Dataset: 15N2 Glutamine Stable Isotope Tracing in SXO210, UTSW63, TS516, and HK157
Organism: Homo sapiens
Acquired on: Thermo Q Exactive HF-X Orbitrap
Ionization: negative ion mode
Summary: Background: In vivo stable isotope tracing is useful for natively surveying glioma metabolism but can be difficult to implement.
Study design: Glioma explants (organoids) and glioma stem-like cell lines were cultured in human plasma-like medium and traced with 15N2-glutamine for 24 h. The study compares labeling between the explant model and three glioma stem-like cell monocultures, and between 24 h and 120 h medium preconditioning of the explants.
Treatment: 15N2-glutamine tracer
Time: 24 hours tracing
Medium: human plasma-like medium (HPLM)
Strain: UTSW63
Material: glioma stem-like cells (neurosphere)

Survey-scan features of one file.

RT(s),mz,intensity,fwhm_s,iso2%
165,141.048,3.9e4,33,-
165,203.021,3.4e4,7,-
166,186.933,6.6e4,126,-
166,240.904,4.9e4,19,-
166,212.874,4.7e4,53,-
166,90.010,3.8e4,12,-
166,154.087,3.6e4,18,-
166,224.013,3.1e4,9,-
167,125.024,1.4e5,8,-
167,252.035,3.4e4,15,-
168,212.015,1.6e5,28,-
168,200.911,1.3e5,140,-
168,73.018,7.6e4,34,-
168,223.034,6.8e4,7,-
168,185.014,6.4e4,7,-
168,244.905,5.3e4,88,-
168,80.012,4.6e4,36,-
168,105.019,3.9e4,11,-
168,257.859,3.8e4,14,-
168,278.845,3.6e4,9,-
170,211.964,2.3e5,11,-
170,94.963,1.7e5,11,-
170,184.963,5.4e4,16,-
170,140.986,4.9e4,12,-
171,92.928,1.9e5,146,-
171,185.014,6.7e4,14,-
171,107.920,5.4e4,6,-
171,187.097,5.3e4,72,-
171,139.003,3.9e4,36,-
171,744.555,3.6e4,9,-
171,214.022,3.4e4,73,-
171,156.907,3.3e4,25,-
172,105.920,3.1e5,9,-
172,73.018,6.4e4,7,-
172,136.969,5.8e4,68,-
172,183.013,4.8e4,37,-
172,102.923,4.3e4,6,-
172,99.045,3.3e4,16,-
172,76.958,3.2e4,54,-
173,103.921,1.4e5,7,-
173,100.985,7.6e4,90,-
173,144.002,5.4e4,8,-
173,164.984,3.7e4,39,-
173,320.043,3.1e4,14,-
173,101.923,3.0e4,7,-
174,160.512,6.6e4,48,-
174,160.969,5.4e4,90,-
174,192.005,4.5e4,25,-
174,162.960,3.6e4,19,-
174,161.944,3.0e4,12,-
175,194.939,1.2e5,79,-
175,166.015,5.6e4,19,-
175,220.944,5.3e4,61,-
175,168.050,5.2e4,15,-
175,123.020,5.1e4,9,-
175,159.066,4.0e4,34,-
175,257.924,3.6e4,11,-
177,94.998,1.8e5,9,-
177,258.921,8.8e4,164,-
177,169.030,7.5e4,22,-
177,141.937,5.3e4,48,-
177,254.874,5.2e4,58,-
177,141.048,4.4e4,39,-
177,184.983,4.2e4,59,-
177,170.910,3.4e4,8,-
178,354.052,1.6e5,29,-
178,212.077,1.5e5,6,-
178,77.969,8.5e4,19,-
178,214.145,7.8e4,29,-
178,246.890,5.9e4,89,-
178,254.906,5.4e4,44,-
178,150.056,4.1e4,18,-
179,168.066,1.7e5,18,-
179,166.051,4.8e4,23,-
179,87.046,4.6e4,7,-
179,138.944,4.4e4,77,-
179,76.982,3.4e4,54,-
180,94.964,1.7e5,11,-
180,94.925,1.4e5,83,-
180,108.983,6.6e4,13,-
180,101.042,6.0e4,112,-
180,305.215,5.5e4,43,-
180,116.962,5.3e4,83,-
180,112.004,4.7e4,6,-
180,150.002,4.1e4,12,-
180,159.031,3.9e4,9,-
181,115.040,5.2e5,18,-
181,136.943,2.4e5,61,-
181,204.913,1.5e5,93,-
181,166.015,5.1e4,13,-
181,120.977,4.7e4,11,-
181,266.151,4.6e4,21,-
181,313.078,3.5e4,11,-
181,885.549,3.0e4,18,-
182,94.998,1.8e5,14,-
182,254.961,1.1e5,73,-
182,156.005,8.0e4,46,-
182,375.030,7.0e4,30,-
182,298.156,4.9e4,40,-
182,258.870,4.3e4,11,-
182,269.042,4.1e4,73,-
182,305.033,4.1e4,32,-
182,117.055,4.0e4,21,-
182,203.021,3.4e4,19,-
182,180.007,3.2e4,11,-
184,224.848,1.0e5,18,-
184,155.947,6.0e4,68,-
184,155.037,4.4e4,23,-
184,91.040,4.2e4,20,-
185,135.921,1.2e5,117,-
185,78.967,6.1e4,43,-
185,269.212,4.0e4,9,-
185,222.015,3.7e4,55,-
186,160.015,2.0e5,26,-
186,122.967,4.8e4,23,-
186,192.903,4.5e4,77,-
186,223.919,3.9e4,58,-
186,173.000,3.4e4,44,-
186,110.036,3.2e4,9,-
186,373.045,3.1e4,13,-
187,214.939,8.5e4,93,-
187,152.986,5.4e4,6,-
187,160.935,4.1e4,46,-
187,173.081,4.1e4,12,-
188,125.024,2.0e5,7,-
188,139.978,5.6e4,74,-
188,291.200,5.3e4,95,-
188,180.952,5.0e4,13,-
188,137.035,4.3e4,25,-
188,152.010,3.8e4,21,-
188,127.040,3.6e4,9,-
188,253.217,3.1e4,16,-
189,173.957,2.3e5,76,-
189,172.929,1.2e5,90,-
189,168.948,8.4e4,21,-
189,309.170,7.8e4,47,-
189,198.965,6.5e4,23,-
189,187.026,5.7e4,29,-
189,142.929,5.2e4,42,-
189,170.019,5.0e4,19,-
189,391.004,4.4e4,27,-
189,180.926,4.1e4,15,-
189,171.031,4.0e4,13,-
189,205.022,3.6e4,16,-
191,72.993,6.2e5,49,-
191,157.989,1.2e5,100,-
191,135.986,5.2e4,11,-
191,207.944,5.1e4,49,-
191,236.078,4.1e4,66,-
191,235.037,3.7e4,32,-
191,114.980,3.5e4,63,-
191,136.995,3.5e4,20,-
191,144.975,3.0e4,12,-
192,195.014,8.4e4,11,-
192,113.061,4.1e4,25,-
192,702.508,3.9e4,59,-
192,118.969,3.6e4,35,-
192,156.907,3.3e4,7,-
193,232.924,2.5e5,51,-
193,212.027,1.3e5,29,-
193,99.020,5.5e4,21,-
193,117.955,4.8e4,15,-
193,223.100,4.7e4,9,-
193,137.029,4.7e4,11,-
193,213.186,4.1e4,62,-
193,230.916,3.6e4,9,-
193,89.043,3.0e4,15,-
194,96.977,2.9e5,84,-
194,125.025,2.1e5,35,-
194,195.042,2.1e5,179,-
194,94.997,1.8e5,20,-
194,169.030,8.3e4,21,-
194,109.025,8.0e4,61,-
194,742.539,4.5e4,28,-
194,240.016,4.4e4,89,-
194,221.082,4.1e4,34,-
194,297.243,4.1e4,13,-
194,199.026,3.2e4,7,-
195,154.947,4.7e5,82,-
195,293.175,1.6e5,121,-
195,232.979,6.5e4,57,-
195,202.907,6.1e4,91,-
195,185.056,5.7e4,39,-
195,223.099,5.3e4,40,-
195,162.982,5.1e4,122,-
195,156.994,3.8e4,34,-
195,230.913,3.7e4,62,-
195,330.918,3.6e4,12,-
195,185.005,3.3e4,8,-
195,126.004,3.2e4,18,-
195,109.040,3.1e4,6,-
196,110.899,6.6e4,61,-
196,164.049,4.8e4,41,-
196,83.025,4.5e4,32,-
196,223.919,3.0e4,7,-
198,168.998,6.3e4,22,-
198,142.004,5.1e4,29,-
198,120.977,4.9e4,22,-
198,135.045,4.8e4,12,-
198,71.014,4.7e4,18,-
198,271.105,4.3e4,39,-
198,141.013,4.1e4,35,-
199,134.973,3.4e5,116,-
199,173.963,1.4e5,101,-
199,170.996,5.2e4,67,-
199,360.239,4.7e4,32,-
199,310.902,4.1e4,14,-
199,151.010,4.0e4,20,-
199,223.020,3.2e4,14,-
199,99.045,3.1e4,25,-
200,211.963,2.3e5,7,-
200,124.973,2.1e5,9,-
200,108.983,7.3e4,36,-
200,174.964,6.6e4,43,-
200,130.957,6.1e4,53,-
200,270.880,5.9e4,73,-
200,244.982,5.0e4,126,-
200,110.024,4.3e4,18,-
200,313.078,3.5e4,14,-
200,262.872,3.4e4,34,-
200,209.023,3.3e4,11,-
200,248.057,3.2e4,14,-
200,74.025,3.0e4,11,-
201,327.180,8.4e4,84,-
201,236.105,6.4e4,52,-
201,135.985,5.4e4,37,-
201,150.002,5.1e4,14,-
201,84.009,5.0e4,19,-
201,163.971,4.6e4,63,-
201,136.993,3.9e4,9,-
201,80.012,3.3e4,12,-
202,196.064,2.2e5,23,-
202,231.974,1.0e5,16,-
202,108.902,9.8e4,84,-
202,196.900,7.0e4,89,-
202,117.055,3.9e4,19,-
202,294.179,3.8e4,51,-
202,179.024,3.3e4,22,-
203,210.913,1.8e5,114,-
203,144.002,6.3e4,20,-
203,184.963,5.4e4,47,-
203,92.025,4.8e4,47,-
203,113.952,4.1e4,16,-
203,137.918,4.0e4,15,-
203,235.011,3.6e4,15,-
203,91.040,3.2e4,16,-
205,265.147,2.5e5,57,-
205,887.565,6.5e4,16,-
205,124.991,5.6e4,47,-
205,180.952,4.4e4,9,-
205,116.080,4.1e4,16,-
205,90.010,4.1e4,36,-
205,164.984,4.1e4,14,-
205,165.040,3.9e4,20,-
205,124.040,3.9e4,5,-
205,197.958,3.4e4,19,-
205,157.006,3.2e4,30,-
205,308.890,3.0e4,18,-
206,212.027,1.4e5,21,-
206,156.955,9.2e4,85,-
206,132.923,8.3e4,11,-
206,150.947,7.8e4,26,-
206,150.988,7.2e4,34,-
206,137.991,6.7e4,30,-
206,212.032,5.6e4,9,-
206,184.026,4.8e4,84,-
206,183.004,4.3e4,36,-
206,180.926,4.0e4,16,-
206,314.927,4.0e4,40,-
206,179.056,3.9e4,27,-
206,340.203,3.9e4,12,-
207,224.013,4.7e4,35,-
207,177.983,3.7e4,20,-
207,744.555,3.4e4,9,-
208,152.939,1.3e5,83,-
208,168.999,1.1e5,15,-
208,105.017,5.4e4,49,-
208,181.009,4.8e4,41,-
208,162.960,3.4e4,19,-
208,752.559,3.1e4,18,-
209,261.134,5.5e4,18,-
209,198.013,4.5e4,40,-
209,305.033,4.3e4,27,-
209,266.151,4.3e4,14,-
209,94.005,4.1e4,16,-
209,156.944,3.9e4,26,-
211,212.016,2.6e5,39,-
211,371.059,5.6e4,27,-
211,158.126,4.8e4,100,-
211,113.061,3.8e4,16,-
211,134.036,3.8e4,12,-
211,193.015,3.2e4,22,-
211,162.968,3.2e4,9,-
211,109.040,3.1e4,8,-
212,176.983,5.6e5,217,-
212,160.015,1.8e5,15,-
212,198.954,1.3e5,106,-
212,292.891,7.1e4,32,-
212,273.076,6.2e4,149,-
212,185.007,5.9e4,12,-
212,166.015,5.8e4,34,-
212,269.212,3.4e4,20,-
213,192.957,2.6e5,119,-
213,251.032,2.6e5,179,-
213,94.998,1.9e5,16,-
213,160.911,7.2e4,88,-
213,73.041,6.9e4,45,-
213,141.020,6.3e4,20,-
213,142.929,5.5e4,29,-
213,233.924,5.0e4,51,-
213,137.029,5.0e4,36,-
213,155.037,4.4e4,41,-
213,222.053,4.3e4,77,-
213,199.026,3.2e4,22,-
214,224.849,8.4e4,13,-
214,161.018,4.1e4,31,-
215,248.080,3.2e5,34,-
215,185.058,5.4e4,43,-
215,135.916,4.0e4,9,-
215,279.232,3.7e4,32,-
215,203.021,3.2e4,11,-
216,171.066,1.0e5,20,-
216,223.031,7.0e4,67,-
216,108.983,6.5e4,40,-
216,187.513,5.5e4,26,-
216,178.016,5.2e4,18,-
216,184.964,5.0e4,39,-
216,183.013,4.7e4,49,-
216,207.945,4.3e4,63,-
216,110.001,3.6e4,16,-
216,146.024,3.2e4,55,-
216,154.966,3.2e4,102,-
218,162.077,1.1e5,16,-
218,110.940,4.8e4,42,-
218,170.910,3.1e4,9,-
218,235.037,3.1e4,7,-
219,209.976,8.1e4,19,-
219,174.509,5.3e4,12,-
219,197.957,4.2e4,9,-
219,269.248,3.6e4,91,-
219,152.010,3.1e4,9,-
220,121.944,1.5e5,137,-
220,133.999,3.9e4,43,-
221,115.934,1.4e5,12,-
221,269.063,1.1e5,12,-
221,115.015,5.0e4,40,-
221,97.968,4.5e4,13,-
221,117.931,4.3e4,11,-
221,168.999,3.7e4,19,-
221,94.005,3.3e4,9,-
221,99.045,3.3e4,12,-
222,154.914,3.4e5,9,-
222,142.953,2.4e5,13,-
222,160.015,1.6e5,82,-
222,158.927,1.0e5,12,-
222,212.029,5.9e4,11,-
222,131.908,5.5e4,13,-
222,140.936,5.5e4,8,-
222,136.970,4.8e4,58,-
222,222.976,4.4e4,41,-
222,223.099,4.2e4,46,-
222,285.889,3.9e4,16,-
222,137.029,3.6e4,34,-
222,497.167,3.5e4,23,-
223,146.908,6.0e4,15,-
223,205.964,4.5e4,13,-
223,243.015,3.7e4,13,-
223,330.918,3.3e4,16,-
223,156.912,3.1e4,5,-
223,156.910,3.1e4,7,-
225,166.015,4.7e4,11,-
225,212.038,3.7e4,8,-
226,157.970,4.2e4,26,-
226,261.016,3.3e4,23,-
227,119.947,4.0e5,159,-
227,73.970,2.3e5,22,-
227,212.027,1.1e5,22,-
227,233.103,4.7e4,8,-
227,273.036,4.5e4,59,-
227,163.971,4.4e4,45,-
227,96.960,4.3e4,35,-
228,105.960,5.9e4,15,-
228,159.102,4.3e4,8,-
228,184.984,4.0e4,45,-
228,223.032,3.1e4,8,-
229,200.129,7.0e4,11,-
229,223.030,4.6e4,40,-
229,258.870,3.8e4,25,-
230,211.963,1.9e5,41,-
230,241.885,4.0e4,59,-
230,159.066,3.8e4,23,-
230,136.045,3.8e4,40,-
230,113.952,3.4e4,6,-
230,223.020,3.3e4,7,-
232,212.079,1.9e5,47,-
232,198.965,5.3e4,6,-
232,110.981,5.2e4,69,-
232,131.071,3.7e4,22,-
232,194.020,3.4e4,21,-
233,113.061,4.2e4,14,-
